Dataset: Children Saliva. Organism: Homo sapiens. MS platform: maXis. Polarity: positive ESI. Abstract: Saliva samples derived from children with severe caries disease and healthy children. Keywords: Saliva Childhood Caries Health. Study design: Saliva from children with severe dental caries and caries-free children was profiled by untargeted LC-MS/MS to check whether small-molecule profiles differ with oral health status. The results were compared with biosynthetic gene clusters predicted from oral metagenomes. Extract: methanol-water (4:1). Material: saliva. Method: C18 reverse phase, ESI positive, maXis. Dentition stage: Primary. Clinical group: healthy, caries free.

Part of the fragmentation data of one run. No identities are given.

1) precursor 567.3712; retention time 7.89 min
x = [121.099,145.068,172.978,201.130,205.188,271.190,277.177,279.190,313.174,327.161,328.162,329.165,344.138,437.324,445.302,446.307,514.218,525.308,550.463,565.301,565.365,567.369]
i = [7,4,3,3,4,4,66,14,5,24,6,9,4,4,9,6,4,8,4,3,5,100]

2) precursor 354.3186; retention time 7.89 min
x = [101.042,128.149,129.069,155.106,165.175,167.180,177.094,185.043,187.087,209.225,219.170,223.147,249.183,271.217,313.288,331.301,331.661,332.306,333.308,335.340,352.352,354.317]
i = [7,9,11,9,12,11,6,4,9,9,15,8,19,9,21,88,4,14,5,7,7,100]

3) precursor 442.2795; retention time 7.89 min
x = [167.011,177.159,209.211,235.138,252.100,253.248,285.046,285.811,311.189,321.212,327.081,363.277,365.256,376.973,377.175,403.321,423.378,427.336,439.365,439.409,440.440,442.282]
i = [19,12,15,20,19,10,12,19,17,8,12,12,18,11,13,9,15,18,15,20,20,100]

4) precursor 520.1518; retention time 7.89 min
x = [155.104,181.080,187.023,249.981,263.154,267.994,283.160,291.185,303.130,305.091,317.942,320.813,331.964,333.952,335.954,351.897,351.959,353.966,361.152,446.393,517.364,518.470]
i = [33,36,34,33,35,37,41,40,40,39,33,40,40,56,58,33,59,57,83,100,62,43]

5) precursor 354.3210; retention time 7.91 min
x = [93.070,113.076,118.030,123.116,125.138,136.083,150.068,175.113,177.088,177.142,203.176,224.982,227.144,249.152,249.186,293.239,295.285,313.288,331.302,331.356,332.302,333.314]
i = [13,51,14,15,14,14,12,16,13,12,18,13,12,14,18,14,13,28,100,16,33,23]

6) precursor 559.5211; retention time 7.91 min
x = [108.093,113.099,123.113,140.140,165.161,227.195,289.180,319.199,337.297,379.222,420.381,423.302,447.932,486.426,487.442,488.442,499.195,501.390,504.294,521.201,557.506,559.521]
i = [6,7,7,5,5,7,5,5,5,7,7,5,5,12,7,5,7,7,5,11,17,100]

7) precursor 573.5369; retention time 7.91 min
x = [76.073,124.125,251.100,277.156,277.210,314.184,329.174,351.200,375.015,387.193,405.339,429.280,498.450,499.381,499.430,501.449,513.388,528.003,570.402,571.318,571.523,573.532]
i = [7,8,8,8,8,10,9,7,7,7,7,7,10,9,7,8,8,7,7,9,37,100]

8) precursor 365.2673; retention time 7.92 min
x = [99.078,107.082,123.117,177.797,193.163,196.096,197.081,214.979,218.157,232.203,237.786,249.256,261.077,336.918,337.342,345.343,349.341,363.243,363.298,363.359,365.265]
i = [13,15,12,4,10,11,13,10,18,14,4,17,20,16,17,13,21,17,20,9,100]

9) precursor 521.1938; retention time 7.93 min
x = [188.021,215.101,228.959,235.091,263.197,278.096,323.172,333.946,335.993,351.959,363.185,376.026,446.387,501.357,502.199,518.325,518.444,519.331,519.365,519.404,519.497,521.189]
i = [5,5,4,6,5,5,5,5,5,5,5,6,7,6,4,6,9,19,12,7,15,100]

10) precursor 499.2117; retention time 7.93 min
x = [82.025,125.121,187.021,194.987,201.042,227.044,256.013,288.021,304.011,305.013,306.018,325.163,331.020,332.029,333.022,429.368,456.957,472.224,483.390,496.376,497.361,499.219]
i = [8,9,31,8,8,8,8,30,100,14,8,8,24,13,14,8,9,8,12,9,8,14]

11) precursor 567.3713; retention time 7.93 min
x = [102.984,120.996,140.070,169.122,181.120,188.013,193.159,211.029,229.154,237.114,257.208,277.180,278.176,282.278,327.166,328.166,329.170,379.255,409.295,546.413,565.381,567.368]
i = [6,6,5,5,4,4,5,4,5,5,6,71,18,7,29,5,5,5,8,10,5,100]

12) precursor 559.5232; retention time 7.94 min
x = [102.983,120.995,123.112,193.013,193.102,211.029,232.175,241.152,245.083,300.064,331.017,354.171,361.211,379.207,486.431,487.428,487.514,488.442,545.387,556.520,557.504,559.521]
i = [8,7,5,5,6,17,7,6,5,7,5,5,9,15,15,5,5,10,11,7,9,100]

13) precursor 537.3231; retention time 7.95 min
x = [194.102,229.800,282.283,299.309,320.655,327.147,350.091,353.126,369.137,397.273,410.203,424.317,457.311,500.385,502.440,517.307,534.395,534.503,535.276,535.441,535.479,537.324]
i = [6,6,6,5,5,6,16,6,5,7,8,5,6,6,6,5,6,9,6,7,6,100]

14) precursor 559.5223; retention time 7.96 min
x = [120.996,123.118,155.052,193.017,198.222,250.996,259.174,278.242,289.180,301.109,333.354,359.189,377.180,379.216,420.382,460.446,486.431,487.446,488.443,517.200,557.496,559.521]
i = [8,6,4,14,4,5,4,5,7,4,4,5,4,16,6,4,22,7,17,4,4,100]

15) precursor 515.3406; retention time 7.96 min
x = [80.947,109.099,168.072,191.143,195.140,224.837,255.993,265.237,267.118,275.082,278.217,329.184,331.137,347.143,347.201,370.724,387.205,415.023,443.270,444.385,473.222,498.314]
i = [26,29,35,41,100,21,26,29,25,27,22,21,49,46,25,24,25,22,27,42,25,21]

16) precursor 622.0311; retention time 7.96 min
x = [95.084,110.072,127.088,165.154,184.089,285.274,293.252,332.237,351.956,352.949,373.978,383.300,393.997,477.997,482.403,498.174,503.356,540.006,549.488,619.112,620.104,622.032]
i = [14,13,11,13,11,9,9,9,9,11,12,9,9,12,12,9,10,29,10,12,20,100]

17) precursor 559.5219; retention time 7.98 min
x = [102.988,120.997,123.118,124.121,193.015,207.097,211.032,228.118,265.248,321.088,371.144,379.215,420.379,459.437,486.432,487.435,488.445,527.394,543.462,545.392,557.424,559.520]
i = [2,3,14,3,4,4,6,2,2,3,2,4,11,2,28,10,11,3,2,2,3,100]

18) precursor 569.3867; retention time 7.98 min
x = [124.087,181.161,237.025,277.177,278.178,279.191,280.203,298.288,313.180,326.154,327.157,328.085,328.152,329.174,330.183,363.296,371.269,399.971,498.440,553.445,567.368,569.381]
i = [6,6,8,76,17,42,7,5,12,5,29,5,11,23,10,7,6,5,6,5,78,100]

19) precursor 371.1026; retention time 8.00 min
x = [162.907,167.107,176.121,187.068,209.116,239.173,253.138,266.971,266.992,267.989,268.980,279.199,279.247,285.000,299.074,312.290,314.294,326.285,331.329,355.073,356.071,371.099]
i = [15,22,19,20,19,13,16,15,31,20,39,15,19,37,18,19,13,17,13,100,50,27]

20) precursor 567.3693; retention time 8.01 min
x = [99.117,104.979,112.120,120.997,164.151,195.023,221.114,221.189,233.095,253.106,277.175,278.194,279.189,289.176,310.317,327.158,329.177,380.221,393.196,487.261,564.495,567.374]
i = [8,7,8,15,10,13,8,12,11,7,67,7,16,12,14,22,7,17,7,9,7,100]

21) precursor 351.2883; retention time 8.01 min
x = [109.100,124.086,143.114,158.163,164.150,183.135,190.092,241.156,302.161,309.209,309.232,311.148,315.288,331.331,334.322,335.281,338.164,349.173,349.267,349.346,351.285]
i = [15,23,20,23,23,13,25,15,13,12,13,17,18,11,8,5,22,15,22,13,100]

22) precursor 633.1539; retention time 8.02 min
x = [95.060,122.095,209.034,217.161,223.065,225.075,231.089,267.010,267.171,268.109,356.078,374.088,403.291,447.134,465.310,467.303,553.314,579.364,618.395,631.528,631.565,633.155]
i = [7,6,7,7,7,7,6,8,8,6,6,13,7,10,7,7,7,7,7,7,8,100]

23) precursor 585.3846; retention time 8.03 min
x = [145.041,155.940,229.145,277.167,279.207,313.183,347.177,354.300,401.194,403.199,407.263,417.158,419.245,446.406,469.267,471.258,485.282,511.283,541.356,547.363,583.358,585.378]
i = [5,2,4,3,3,4,3,3,3,4,3,3,3,2,3,4,5,4,4,3,28,100]

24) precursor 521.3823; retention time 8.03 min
x = [151.112,190.909,229.185,247.233,255.202,282.248,294.207,314.101,343.020,344.971,350.311,376.269,383.063,393.310,446.401,459.114,477.301,502.488,519.397,519.474,519.510,521.378]
i = [9,8,9,9,6,6,6,6,8,7,7,7,6,8,6,7,11,6,8,14,12,100]

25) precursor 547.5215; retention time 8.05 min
x = [105.000,123.118,182.122,183.173,195.036,241.218,345.212,363.221,406.375,408.388,456.416,472.415,473.415,474.434,475.432,529.397,530.437,530.475,531.399,545.421,545.508,547.519]
i = [3,13,2,6,2,1,3,3,3,4,2,10,5,11,10,6,3,2,2,2,24,100]

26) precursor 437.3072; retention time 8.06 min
x = [137.133,143.084,149.130,175.060,201.020,205.192,207.137,228.123,233.113,239.207,250.210,254.165,271.151,273.259,312.172,389.389,397.302,421.344,421.391,435.246,435.302,437.307]
i = [9,11,7,7,5,5,6,6,6,8,7,6,5,6,15,7,7,6,8,7,5,100]

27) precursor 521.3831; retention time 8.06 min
x = [119.038,125.085,126.119,175.077,263.191,275.202,277.216,281.118,312.179,313.174,321.238,333.242,457.138,477.320,479.341,502.447,519.315,519.352,519.389,519.447,519.493,521.379]
i = [2,2,2,2,1,1,2,9,8,2,4,2,1,2,1,2,2,3,3,2,3,100]

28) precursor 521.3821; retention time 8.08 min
x = [95.091,101.025,105.070,107.085,116.970,123.110,143.034,195.201,201.129,312.173,321.239,322.308,355.069,431.364,459.136,463.343,483.419,495.155,519.084,519.378,519.497,521.382]
i = [4,4,4,4,5,4,5,5,4,4,12,4,4,5,10,4,7,5,4,5,7,100]

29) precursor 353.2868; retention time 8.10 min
x = [85.100,99.116,109.103,111.084,121.100,123.119,125.141,151.111,151.151,167.141,175.114,203.182,209.223,275.273,331.305,332.316,333.313,335.291,335.328,351.243,351.306,353.285]
i = [16,12,26,12,16,12,13,11,9,10,8,8,12,9,55,11,11,19,9,9,12,100]

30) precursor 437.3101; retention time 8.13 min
x = [101.075,153.161,183.002,195.984,236.835,249.113,258.233,267.170,293.292,312.171,313.271,341.307,345.306,359.194,387.347,395.290,419.287,421.342,435.300,435.339,435.374,437.312]
i = [10,7,5,6,5,5,5,4,4,10,7,4,4,7,5,10,6,6,4,6,6,100]

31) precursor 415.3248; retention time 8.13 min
x = [97.099,104.999,109.105,120.995,123.011,125.135,141.031,146.033,185.115,227.181,229.119,247.132,289.183,314.216,329.281,330.254,361.297,373.319,381.340,397.308,413.264,413.307]
i = [44,66,64,63,67,100,43,46,40,57,44,47,45,49,40,41,94,65,68,46,56,89]

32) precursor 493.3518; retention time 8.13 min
x = [101.071,102.985,120.993,149.096,183.173,217.125,219.100,237.134,255.128,301.789,329.166,374.304,402.377,417.389,431.381,435.224,452.915,453.339,458.707,474.378,491.340,491.369]
i = [37,29,46,37,24,23,28,100,34,29,25,23,35,26,35,22,30,27,24,25,23,30]

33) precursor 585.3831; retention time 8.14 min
x = [111.082,127.082,147.113,168.995,201.161,247.216,271.259,278.185,295.163,307.189,347.295,429.710,462.937,487.290,507.255,519.394,524.306,531.286,547.332,583.362,583.417,585.378]
i = [2,3,2,3,3,3,3,2,2,2,2,3,2,3,2,2,2,2,2,36,6,100]

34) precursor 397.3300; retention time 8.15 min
x = [139.075,151.153,158.978,161.100,230.926,236.240,298.287,313.276,334.820,337.266,338.340,351.272,353.835,357.252,358.202,363.310,377.335,378.340,379.290,379.322,379.357,395.311]
i = [33,43,28,49,25,28,24,100,30,44,29,28,23,26,28,33,22,22,27,38,44,72]

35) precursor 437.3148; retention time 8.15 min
x = [95.023,137.134,157.047,157.120,166.098,186.106,199.112,200.014,209.113,269.097,269.194,275.171,295.812,312.169,313.178,313.303,378.388,395.295,399.351,435.284,435.342,437.321]
i = [10,12,13,11,13,17,10,18,10,12,13,15,10,10,14,10,11,18,12,20,19,100]

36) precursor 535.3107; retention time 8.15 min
x = [105.068,120.997,123.115,193.055,208.137,221.149,282.283,299.306,305.173,312.173,313.180,336.799,361.185,433.287,471.340,472.358,475.300,504.855,532.348,533.340,533.497,535.308]
i = [13,14,13,16,12,13,18,12,14,27,13,12,12,12,100,39,12,13,28,70,20,50]

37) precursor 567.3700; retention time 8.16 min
x = [125.130,145.999,162.097,163.109,205.154,277.175,278.177,279.198,293.201,307.161,313.187,327.163,328.162,329.147,329.187,425.440,477.141,549.417,565.229,565.373,565.572,567.364]
i = [5,6,5,6,6,93,13,5,7,6,5,14,7,7,6,5,6,6,6,5,8,100]

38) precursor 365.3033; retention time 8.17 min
x = [95.093,109.099,125.133,149.029,151.147,179.104,196.868,216.983,235.105,237.220,289.252,336.208,339.218,345.346,347.332,363.293,363.337,365.304]
i = [13,2,5,4,7,8,3,8,7,6,7,2,5,6,4,29,11,100]

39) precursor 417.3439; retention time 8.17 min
x = [114.140,137.018,151.145,159.099,159.115,183.115,185.150,191.140,203.032,204.182,211.103,220.144,229.117,231.133,241.217,253.070,301.218,379.340,415.277,415.320,415.364,417.339]
i = [18,12,14,10,18,13,13,22,12,15,10,14,15,16,25,15,14,12,25,100,19,99]

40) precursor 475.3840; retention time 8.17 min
x = [85.102,97.100,104.982,105.001,111.114,120.995,123.011,162.023,191.156,194.032,205.192,217.126,217.157,289.180,290.189,291.204,404.111,455.358,457.364,457.404,473.308,473.370]
i = [24,51,22,42,55,84,29,31,22,27,22,26,28,69,33,41,24,23,100,26,38,28]

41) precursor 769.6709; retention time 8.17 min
x = [164.984,179.002,194.993,197.010,215.004,220.858,228.989,365.305,397.295,399.324,401.296,413.257,427.314,432.306,435.349,440.325,517.431,588.515,622.978,687.592,767.342,769.662]
i = [18,45,52,13,12,17,13,12,14,14,11,15,25,11,11,10,11,10,12,10,13,100]

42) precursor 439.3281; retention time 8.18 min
x = [83.085,125.137,139.138,158.080,168.146,180.060,235.216,245.121,286.153,381.350,387.395,394.296,397.307,401.333,418.240,418.759,421.231,421.362,421.435,437.311,437.341,439.322]
i = [7,9,8,7,9,7,6,9,7,12,6,5,9,10,5,6,6,5,7,20,18,100]

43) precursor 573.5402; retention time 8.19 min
x = [101.076,102.074,123.117,179.137,183.058,279.188,315.191,407.969,409.262,415.320,434.397,495.299,500.449,501.460,502.460,515.333,517.454,529.351,571.398,571.512,571.611,573.537]
i = [6,10,5,4,4,4,4,3,3,4,6,4,9,10,4,5,3,6,8,8,6,100]

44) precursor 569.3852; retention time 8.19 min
x = [137.138,147.024,185.200,216.861,240.197,253.126,256.041,277.178,277.222,279.192,298.269,313.172,315.281,329.173,372.118,423.312,432.395,498.430,500.446,567.368,567.439,569.382]
i = [11,11,10,8,9,16,9,15,8,49,8,14,11,22,18,8,9,13,11,34,8,100]

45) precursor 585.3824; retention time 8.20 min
x = [111.068,113.069,114.090,123.114,190.119,195.105,211.072,238.113,277.180,361.137,361.184,401.202,414.268,419.266,473.326,514.463,551.143,552.228,554.854,583.358,583.392,585.380]
i = [14,38,19,14,13,15,15,14,19,15,15,26,15,13,17,18,15,14,14,41,30,100]

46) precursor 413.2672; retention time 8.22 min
x = [83.031,99.022,105.062,113.041,121.104,145.036,149.131,161.131,169.129,171.012,184.071,245.186,247.253,297.105,301.140,338.354,346.158,396.341,397.331,406.347,411.331,413.266]
i = [3,3,3,4,4,7,4,3,4,5,3,2,3,3,6,2,2,4,4,3,5,100]

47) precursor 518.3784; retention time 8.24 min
x = [107.084,155.142,249.064,250.071,305.129,306.134,329.178,361.191,362.197,377.338,417.256,418.259,443.189,457.283,473.320,474.316,475.337,499.241,500.239,515.341,516.338,518.375]
i = [5,5,30,10,30,12,6,76,8,4,32,21,9,7,100,35,5,14,5,11,24,39]

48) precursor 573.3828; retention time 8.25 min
x = [101.071,123.120,182.124,206.157,235.166,250.178,269.017,276.199,379.341,434.399,474.470,482.431,495.296,498.432,500.448,501.445,502.454,515.314,515.341,539.445,556.354,571.525]
i = [100,19,6,7,5,5,5,5,5,11,5,5,8,8,48,10,11,5,4,5,5,24]

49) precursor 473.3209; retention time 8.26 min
x = [163.147,219.035,227.203,249.066,250.072,291.193,305.130,306.148,311.272,337.264,361.189,362.191,391.311,407.296,417.255,418.253,418.295,431.326,435.283,465.286,471.375,473.318]
i = [8,7,6,54,9,6,44,9,7,6,70,31,9,9,69,21,10,12,6,6,8,100]

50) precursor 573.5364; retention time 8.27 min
x = [98.073,120.993,123.085,123.115,124.122,191.105,234.224,269.131,301.155,304.225,338.060,416.381,434.400,493.382,500.448,501.449,502.461,517.351,523.067,532.760,571.524,573.532]
i = [3,3,2,4,3,3,3,2,2,3,3,2,8,4,23,7,8,3,3,3,9,100]

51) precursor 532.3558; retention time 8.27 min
x = [95.086,96.091,161.038,207.205,208.193,249.062,289.095,305.129,306.129,345.156,361.189,362.198,401.223,402.256,417.260,418.252,458.397,473.320,474.313,475.333,495.287,513.349]
i = [26,13,13,16,11,15,19,38,13,11,63,15,23,14,31,19,10,100,12,11,12,16]

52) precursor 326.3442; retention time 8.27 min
x = [139.158,175.150,193.199,222.087,225.215,239.242,243.878,282.307,285.277,324.326,326.341]
i = [12,17,31,42,7,31,12,14,26,62,100]

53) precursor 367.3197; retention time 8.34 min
x = [96.087,123.115,153.127,194.076,199.129,202.147,266.994,271.245,273.251,295.298,297.171,307.306,324.371,329.668,329.957,331.277,331.340,349.320,365.299,365.338,365.384,367.315]
i = [9,20,16,17,23,24,15,15,15,16,12,17,18,8,4,9,23,9,13,29,15,100]

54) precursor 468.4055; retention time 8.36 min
x = [101.070,120.998,144.099,149.130,185.154,195.134,197.119,202.141,226.109,237.153,247.059,257.188,279.180,410.987,411.287,414.281,423.343,425.330,428.228,447.326,466.528,468.408]
i = [6,5,6,7,12,10,12,5,7,5,8,8,6,5,7,4,17,7,6,6,6,100]

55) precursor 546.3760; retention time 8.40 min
x = [123.114,139.074,141.134,229.179,253.160,263.083,319.143,320.153,335.365,375.206,376.211,431.271,432.272,474.446,484.464,487.336,488.339,489.341,493.273,509.332,529.436,543.504]
i = [6,3,5,3,3,21,32,6,3,66,16,50,18,5,3,100,19,5,3,5,3,3]

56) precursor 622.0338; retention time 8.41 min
x = [226.914,250.910,255.999,259.059,285.297,291.933,329.152,383.190,397.306,442.854,490.230,539.349,562.214,566.309,581.521,582.866,602.576,602.928,619.486,620.281,620.470,622.025]
i = [7,8,7,10,11,9,8,8,8,11,7,8,9,8,8,9,7,7,13,7,9,100]

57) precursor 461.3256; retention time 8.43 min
x = [100.036,118.044,149.042,165.164,202.097,207.030,223.064,248.989,294.127,295.229,297.076,299.057,300.056,355.068,417.360,419.458,421.303,422.272,442.415,459.336,459.383,461.321]
i = [5,3,3,4,3,5,13,4,3,3,4,6,3,7,4,3,4,3,3,7,5,100]

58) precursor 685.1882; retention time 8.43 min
x = [207.031,223.064,225.042,266.999,268.001,281.047,285.008,297.085,299.067,341.018,355.070,356.076,359.032,371.102,372.106,373.090,429.090,430.085,431.088,445.118,446.119,447.115]
i = [19,35,26,26,12,19,35,12,22,65,68,18,20,100,21,17,43,31,20,52,24,22]

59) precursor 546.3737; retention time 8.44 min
x = [120.994,123.114,152.117,185.155,186.126,228.112,239.199,241.218,263.078,289.183,307.191,319.149,320.144,321.116,375.208,431.270,435.393,487.328,488.337,490.296,509.418,529.414]
i = [21,15,10,10,11,10,25,34,15,9,24,18,13,10,59,35,10,100,20,12,9,12]

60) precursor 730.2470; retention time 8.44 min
x = [117.093,189.111,221.087,222.081,256.170,280.952,297.076,303.828,304.119,342.942,371.111,374.083,460.950,465.344,479.023,491.306,589.444,591.434,638.345,718.958,727.341,730.254]
i = [15,11,12,15,18,15,14,12,12,11,21,19,19,15,15,12,17,12,11,12,11,100]
